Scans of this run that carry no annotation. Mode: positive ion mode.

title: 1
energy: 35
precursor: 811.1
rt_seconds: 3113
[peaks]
438.1: 7 | 665.8: 5 | 666.4: 5 | 679.8: 28 | 680.6: 27 | 681.7: 3 | 722.3: 6 | 723.2: 12 |
727.5: 3 | 728.7: 4 | 736.5: 100 | 737.5: 27 | 787.8: 13 | 788.6: 13 | 792.8: 4 | 793.5: 6 |
794.6: 3 | 801.6: 5

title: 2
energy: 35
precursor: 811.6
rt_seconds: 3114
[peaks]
308.2: 2 | 438.1: 6 | 456.1: 3 | 666.1: 10 | 680.1: 42 | 681.1: 11 | 722.6: 10 | 727.9: 3 |
728.5: 3 | 736.6: 100 | 737.4: 13 | 738.0: 8 | 780.6: 2 | 788.1: 15 | 789.0: 4 | 793.5: 7 |
801.8: 10 | 802.5: 3

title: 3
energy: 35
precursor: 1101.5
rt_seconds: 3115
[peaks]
339.2: 7 | 485.3: 11 | 486.3: 10 | 536.3: 4 | 607.3: 10 | 632.4: 4 | 647.3: 21 | 648.3: 5 |
665.3: 100 | 666.3: 28 | 745.2: 4 | 834.3: 4 | 891.3: 4 | 892.3: 14 | 1043.4: 38 | 1044.4: 6 |
1083.6: 23 | 1084.7: 10

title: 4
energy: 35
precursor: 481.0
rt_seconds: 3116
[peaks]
438.0: 3 | 439.0: 13 | 440.0: 100 | 441.0: 15 | 456.9: 6 | 457.7: 12

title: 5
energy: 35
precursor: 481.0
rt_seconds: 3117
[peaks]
438.1: 4 | 439.1: 11 | 440.0: 100 | 441.0: 16 | 456.6: 4 | 457.5: 15

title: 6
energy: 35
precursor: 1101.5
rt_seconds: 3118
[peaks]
485.3: 13 | 486.3: 8 | 504.2: 5 | 607.3: 9 | 632.3: 5 | 647.3: 20 | 648.3: 6 | 665.2: 100 |
666.2: 24 | 745.3: 4 | 834.4: 4 | 859.4: 4 | 891.5: 5 | 892.4: 12 | 1043.4: 35 | 1044.4: 6 |
1083.6: 23 | 1084.6: 11

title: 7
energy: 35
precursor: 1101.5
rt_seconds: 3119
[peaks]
339.2: 4 | 485.3: 13 | 486.3: 10 | 504.3: 4 | 607.3: 9 | 632.3: 5 | 647.3: 22 | 648.3: 4 |
665.3: 100 | 666.3: 11 | 745.3: 4 | 834.3: 4 | 859.4: 4 | 891.4: 6 | 892.3: 13 | 1043.4: 37 |
1083.6: 22 | 1084.6: 6

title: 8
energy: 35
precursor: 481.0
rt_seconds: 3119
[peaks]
438.1: 43 | 439.4: 23 | 440.0: 100 | 441.1: 12 | 455.6: 6 | 456.6: 3 | 457.5: 14

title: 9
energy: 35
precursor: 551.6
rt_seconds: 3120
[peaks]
185.2: 3 | 210.3: 4 | 211.2: 3 | 244.4: 3 | 324.2: 100 | 325.3: 6 | 381.1: 4 | 389.8: 4 |
414.2: 3 | 416.8: 4 | 438.3: 6 | 471.1: 4 | 494.8: 16 | 495.4: 10 | 535.8: 4 | 536.4: 2 |
542.4: 6 | 543.3: 3

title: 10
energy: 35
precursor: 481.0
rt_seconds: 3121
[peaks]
438.0: 11 | 439.3: 19 | 440.0: 100 | 441.0: 18 | 456.6: 4 | 457.5: 16 | 458.5: 3

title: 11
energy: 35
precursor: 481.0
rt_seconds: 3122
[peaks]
438.0: 4 | 439.2: 17 | 440.0: 100 | 441.1: 19 | 456.9: 8 | 457.6: 13

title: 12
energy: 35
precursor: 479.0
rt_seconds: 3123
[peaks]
438.0: 100 | 439.0: 16 | 454.8: 2 | 455.6: 16

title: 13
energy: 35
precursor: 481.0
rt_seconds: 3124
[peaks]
438.0: 2 | 439.1: 12 | 440.0: 100 | 441.0: 18 | 456.5: 4 | 457.6: 16 | 458.5: 2

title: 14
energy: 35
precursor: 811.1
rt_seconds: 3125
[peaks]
308.3: 4 | 438.1: 8 | 665.9: 11 | 666.7: 4 | 680.1: 70 | 681.0: 14 | 722.4: 9 | 723.0: 11 |
723.6: 5 | 728.0: 9 | 736.4: 100 | 737.1: 74 | 738.1: 9 | 788.1: 27 | 788.9: 6 | 793.2: 11 |
794.3: 7 | 801.8: 11

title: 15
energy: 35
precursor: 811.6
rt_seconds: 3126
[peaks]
308.2: 3 | 438.0: 6 | 456.3: 2 | 666.1: 8 | 667.1: 2 | 680.1: 43 | 681.1: 8 | 682.1: 3 |
722.3: 6 | 723.1: 6 | 727.8: 4 | 736.6: 100 | 737.5: 20 | 788.1: 19 | 789.2: 3 | 793.2: 7 |
794.0: 3 | 801.8: 12

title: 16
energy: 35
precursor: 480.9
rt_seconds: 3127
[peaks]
438.1: 59 | 439.1: 12 | 440.0: 100 | 441.0: 16 | 455.6: 9 | 457.4: 17

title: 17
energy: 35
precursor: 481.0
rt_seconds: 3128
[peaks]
438.0: 8 | 439.2: 17 | 440.0: 100 | 441.0: 16 | 457.4: 17 | 458.7: 2

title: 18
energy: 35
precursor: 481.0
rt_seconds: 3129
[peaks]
438.0: 12 | 439.2: 20 | 440.0: 100 | 441.1: 17 | 455.4: 3 | 456.7: 6 | 457.5: 15 | 458.7: 2

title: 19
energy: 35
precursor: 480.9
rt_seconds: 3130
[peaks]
438.0: 32 | 439.0: 13 | 440.0: 100 | 441.0: 18 | 455.5: 5 | 457.3: 21

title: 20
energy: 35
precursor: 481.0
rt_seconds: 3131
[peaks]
438.1: 2 | 439.3: 24 | 440.0: 100 | 441.1: 20 | 456.8: 4 | 457.5: 17 | 458.6: 3

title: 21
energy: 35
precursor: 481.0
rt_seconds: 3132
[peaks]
438.0: 2 | 439.1: 13 | 440.0: 100 | 441.0: 18 | 456.8: 6 | 457.6: 17 | 458.8: 2

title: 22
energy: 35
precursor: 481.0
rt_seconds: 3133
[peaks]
438.0: 12 | 439.0: 11 | 439.9: 100 | 441.0: 16 | 456.6: 3 | 457.5: 14 | 458.5: 2

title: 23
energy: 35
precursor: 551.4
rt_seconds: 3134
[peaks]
183.3: 3 | 185.2: 4 | 210.2: 7 | 211.2: 5 | 324.2: 100 | 325.3: 13 | 389.9: 7 | 412.3: 4 |
437.6: 4 | 438.4: 12 | 446.4: 3 | 469.0: 4 | 485.4: 3 | 494.7: 14 | 495.4: 12 | 499.7: 4 |
500.5: 3 | 542.3: 4

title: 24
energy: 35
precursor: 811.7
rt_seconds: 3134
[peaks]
308.2: 3 | 438.1: 9 | 666.0: 10 | 666.8: 2 | 680.1: 41 | 681.0: 6 | 722.6: 8 | 727.8: 2 |
728.8: 2 | 736.5: 100 | 737.5: 16 | 787.8: 11 | 788.6: 11 | 789.7: 3 | 793.2: 7 | 801.9: 15

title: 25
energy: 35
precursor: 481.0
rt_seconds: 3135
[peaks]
438.0: 20 | 439.2: 17 | 440.0: 100 | 441.0: 17 | 455.7: 2 | 456.5: 2 | 457.5: 18 | 458.7: 2

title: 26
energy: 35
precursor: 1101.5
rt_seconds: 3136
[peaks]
339.2: 5 | 485.3: 13 | 486.3: 10 | 607.3: 10 | 632.4: 4 | 647.3: 23 | 648.3: 5 | 665.3: 100 |
666.3: 18 | 745.3: 4 | 834.3: 5 | 859.2: 4 | 891.6: 6 | 892.4: 14 | 1043.4: 35 | 1044.5: 5 |
1083.6: 24 | 1084.7: 8

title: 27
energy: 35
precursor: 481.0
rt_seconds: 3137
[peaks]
438.0: 13 | 439.0: 17 | 440.0: 100 | 440.9: 18 | 455.7: 2 | 456.8: 4 | 457.6: 16 | 458.7: 2

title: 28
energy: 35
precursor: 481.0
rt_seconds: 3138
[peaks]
438.0: 8 | 439.0: 12 | 440.0: 100 | 441.1: 13 | 457.0: 6 | 457.7: 13

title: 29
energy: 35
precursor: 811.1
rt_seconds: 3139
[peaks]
438.1: 10 | 456.4: 4 | 666.1: 24 | 667.1: 5 | 680.0: 91 | 680.9: 14 | 681.5: 8 | 722.6: 24 |
727.5: 5 | 728.5: 6 | 736.4: 100 | 737.1: 99 | 738.0: 11 | 788.1: 38 | 789.0: 9 | 793.4: 11 |
794.1: 8 | 801.7: 10

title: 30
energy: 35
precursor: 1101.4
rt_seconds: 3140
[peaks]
339.3: 6 | 485.3: 11 | 486.3: 9 | 504.2: 4 | 607.4: 10 | 632.3: 5 | 647.3: 21 | 648.3: 6 |
665.3: 100 | 666.3: 14 | 745.4: 4 | 834.4: 5 | 891.7: 7 | 892.4: 13 | 1043.3: 40 | 1044.5: 4 |
1083.5: 25 | 1084.6: 8

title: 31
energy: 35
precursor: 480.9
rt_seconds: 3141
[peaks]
438.1: 60 | 439.3: 20 | 440.1: 100 | 441.0: 12 | 454.9: 2 | 455.6: 7 | 457.4: 16

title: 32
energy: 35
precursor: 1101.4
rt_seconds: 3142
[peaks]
339.3: 5 | 485.3: 11 | 486.2: 10 | 504.3: 4 | 607.3: 9 | 632.2: 5 | 647.3: 22 | 648.3: 5 |
665.3: 100 | 666.3: 14 | 745.4: 4 | 834.4: 5 | 859.4: 5 | 891.5: 6 | 892.4: 14 | 1043.3: 41 |
1083.5: 23 | 1084.7: 9

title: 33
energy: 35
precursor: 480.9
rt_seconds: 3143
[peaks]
438.0: 61 | 439.2: 16 | 440.0: 100 | 441.0: 15 | 455.0: 3 | 455.7: 7 | 457.4: 18

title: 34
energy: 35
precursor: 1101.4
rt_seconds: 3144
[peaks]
339.5: 5 | 485.4: 19 | 486.3: 10 | 608.3: 8 | 632.4: 5 | 647.4: 23 | 648.3: 5 | 665.3: 100 |
666.3: 35 | 834.1: 9 | 841.6: 8 | 859.2: 5 | 892.4: 19 | 970.4: 7 | 1043.3: 49 | 1044.6: 23 |
1083.5: 26 | 1084.7: 25

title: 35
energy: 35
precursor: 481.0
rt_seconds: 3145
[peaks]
438.0: 3 | 439.0: 12 | 439.9: 100 | 440.9: 16 | 456.9: 7 | 457.7: 13 | 458.7: 2

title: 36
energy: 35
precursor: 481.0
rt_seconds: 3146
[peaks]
438.0: 12 | 439.2: 19 | 440.0: 100 | 441.0: 17 | 456.6: 4 | 457.5: 18 | 458.6: 2

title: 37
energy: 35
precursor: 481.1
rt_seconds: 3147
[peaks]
439.2: 19 | 440.0: 100 | 441.0: 17 | 456.8: 6 | 457.6: 14

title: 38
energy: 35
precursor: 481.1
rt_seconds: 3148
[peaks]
438.0: 2 | 439.0: 12 | 439.9: 100 | 441.0: 18 | 456.6: 4 | 457.6: 15 | 458.7: 2

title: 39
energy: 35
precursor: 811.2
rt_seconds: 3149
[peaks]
308.3: 2 | 438.0: 9 | 439.1: 2 | 456.3: 2 | 666.1: 10 | 667.1: 2 | 680.1: 40 | 681.1: 11 |
722.7: 12 | 727.6: 4 | 736.6: 100 | 737.6: 20 | 788.1: 13 | 789.1: 8 | 793.2: 6 | 794.0: 3 |
801.6: 6 | 802.4: 2

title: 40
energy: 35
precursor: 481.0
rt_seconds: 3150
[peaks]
438.1: 54 | 439.3: 19 | 440.1: 100 | 441.0: 10 | 455.6: 8 | 456.8: 4 | 457.6: 12

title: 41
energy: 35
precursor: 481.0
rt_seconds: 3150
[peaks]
438.0: 25 | 439.2: 18 | 440.0: 100 | 441.0: 16 | 455.5: 5 | 456.7: 4 | 457.6: 16 | 458.8: 2

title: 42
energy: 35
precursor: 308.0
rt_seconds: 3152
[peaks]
175.1: 11 | 180.1: 4 | 202.0: 34 | 203.1: 3 | 208.1: 7 | 209.1: 11 | 216.2: 3 | 223.1: 3 |
238.0: 5 | 244.1: 96 | 245.1: 26 | 265.9: 74 | 267.0: 26 | 268.0: 4 | 280.0: 100 | 281.1: 11 |
284.8: 3

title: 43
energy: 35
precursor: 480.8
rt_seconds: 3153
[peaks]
438.0: 57 | 439.0: 14 | 440.0: 100 | 441.0: 15 | 455.6: 14 | 456.9: 4 | 457.6: 14 | 458.6: 3

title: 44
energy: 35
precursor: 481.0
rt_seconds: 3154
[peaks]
438.0: 24 | 439.1: 13 | 440.0: 100 | 441.0: 17 | 455.5: 3 | 456.4: 3 | 457.5: 18 | 458.6: 3

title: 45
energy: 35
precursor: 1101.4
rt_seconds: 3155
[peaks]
339.3: 4 | 485.4: 12 | 486.3: 9 | 504.3: 4 | 607.4: 8 | 632.4: 4 | 647.3: 21 | 648.4: 4 |
665.3: 100 | 666.3: 8 | 745.4: 4 | 834.4: 4 | 859.3: 4 | 891.6: 6 | 892.5: 11 | 1043.4: 35 |
1083.5: 23 | 1084.6: 6

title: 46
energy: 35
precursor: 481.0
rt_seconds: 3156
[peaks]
438.1: 2 | 439.2: 17 | 440.0: 100 | 441.0: 17 | 457.4: 21

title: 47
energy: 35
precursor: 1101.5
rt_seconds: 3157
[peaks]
339.2: 5 | 485.4: 11 | 486.3: 9 | 504.3: 4 | 598.3: 4 | 607.3: 9 | 632.4: 4 | 647.3: 22 |
648.4: 4 | 665.3: 100 | 666.4: 13 | 745.3: 4 | 859.4: 4 | 891.5: 5 | 892.4: 12 | 1043.4: 36 |
1083.6: 24 | 1084.6: 8

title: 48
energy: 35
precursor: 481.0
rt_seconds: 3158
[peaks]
438.1: 4 | 439.2: 16 | 440.0: 100 | 441.1: 17 | 456.7: 5 | 457.6: 15

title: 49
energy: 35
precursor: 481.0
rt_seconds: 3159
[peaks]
438.0: 26 | 439.0: 11 | 440.0: 100 | 441.0: 14 | 455.7: 4 | 456.8: 5 | 457.6: 12 | 458.7: 2

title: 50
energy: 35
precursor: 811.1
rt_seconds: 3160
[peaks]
308.4: 3 | 438.1: 10 | 456.3: 2 | 666.0: 12 | 680.1: 46 | 681.0: 10 | 722.6: 14 | 723.6: 5 |
727.7: 8 | 736.6: 100 | 737.5: 31 | 788.1: 21 | 789.0: 7 | 793.0: 3 | 793.9: 4 | 794.7: 3 |
801.7: 6

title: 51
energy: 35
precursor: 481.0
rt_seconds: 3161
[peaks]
438.0: 6 | 439.1: 14 | 440.0: 100 | 441.0: 18 | 456.3: 3 | 457.5: 20

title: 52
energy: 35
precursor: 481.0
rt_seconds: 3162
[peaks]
438.2: 2 | 439.2: 18 | 440.0: 100 | 441.0: 16 | 456.4: 4 | 457.5: 17 | 458.7: 2

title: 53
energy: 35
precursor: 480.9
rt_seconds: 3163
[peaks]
438.0: 5 | 439.2: 18 | 440.0: 100 | 441.0: 19 | 456.5: 4 | 457.4: 20 | 458.6: 2

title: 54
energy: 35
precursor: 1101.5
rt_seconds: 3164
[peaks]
339.1: 12 | 391.3: 5 | 485.4: 12 | 486.5: 5 | 504.2: 4 | 535.1: 6 | 632.3: 6 | 647.2: 16 |
665.2: 100 | 666.3: 32 | 842.5: 5 | 891.3: 6 | 892.3: 23 | 971.6: 5 | 1042.9: 6 | 1043.5: 30 |
1044.5: 19 | 1083.5: 11

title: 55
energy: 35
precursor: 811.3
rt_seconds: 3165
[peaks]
308.2: 5 | 438.1: 8 | 456.1: 6 | 666.1: 17 | 667.0: 4 | 679.8: 35 | 680.5: 38 | 722.3: 11 |
723.1: 9 | 736.3: 78 | 737.0: 100 | 738.4: 5 | 788.0: 23 | 788.9: 14 | 793.1: 5 | 794.0: 4 |
801.5: 8 | 802.2: 11

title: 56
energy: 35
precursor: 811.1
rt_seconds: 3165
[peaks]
308.2: 3 | 438.0: 5 | 666.1: 10 | 679.8: 23 | 680.5: 22 | 681.5: 5 | 722.4: 6 | 723.2: 6 |
727.8: 3 | 736.6: 100 | 737.5: 13 | 787.8: 7 | 788.5: 10 | 793.2: 6 | 794.1: 2 | 801.8: 8

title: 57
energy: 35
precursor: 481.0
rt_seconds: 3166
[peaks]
438.0: 11 | 439.2: 21 | 440.0: 100 | 441.0: 18 | 456.0: 3 | 456.9: 5 | 457.6: 14

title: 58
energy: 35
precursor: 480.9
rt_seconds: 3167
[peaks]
438.0: 20 | 439.2: 18 | 440.0: 100 | 441.0: 17 | 455.7: 3 | 456.6: 4 | 457.6: 18

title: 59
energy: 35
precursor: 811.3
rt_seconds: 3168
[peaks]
438.0: 6 | 456.2: 2 | 666.1: 13 | 667.1: 4 | 680.0: 48 | 681.0: 11 | 722.5: 12 | 723.4: 3 |
727.7: 5 | 728.5: 3 | 736.6: 100 | 737.6: 26 | 738.6: 3 | 788.2: 19 | 793.2: 3 | 793.9: 7 |
801.4: 4 | 802.0: 3

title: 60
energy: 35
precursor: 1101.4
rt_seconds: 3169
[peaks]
339.3: 5 | 485.3: 13 | 486.2: 8 | 504.3: 4 | 607.3: 9 | 632.3: 4 | 647.3: 20 | 665.3: 100 |
666.3: 7 | 745.4: 4 | 834.4: 4 | 859.3: 4 | 891.3: 5 | 892.3: 15 | 988.4: 3 | 1043.4: 39 |
1083.6: 25 | 1084.7: 5

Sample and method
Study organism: Lotus japonicus
Acquired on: LTQ-FT (Thermo Fisher Scientific)
Sample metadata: ecotype: MG-20; organism: Lotus japonicus; tissue: stem
Title: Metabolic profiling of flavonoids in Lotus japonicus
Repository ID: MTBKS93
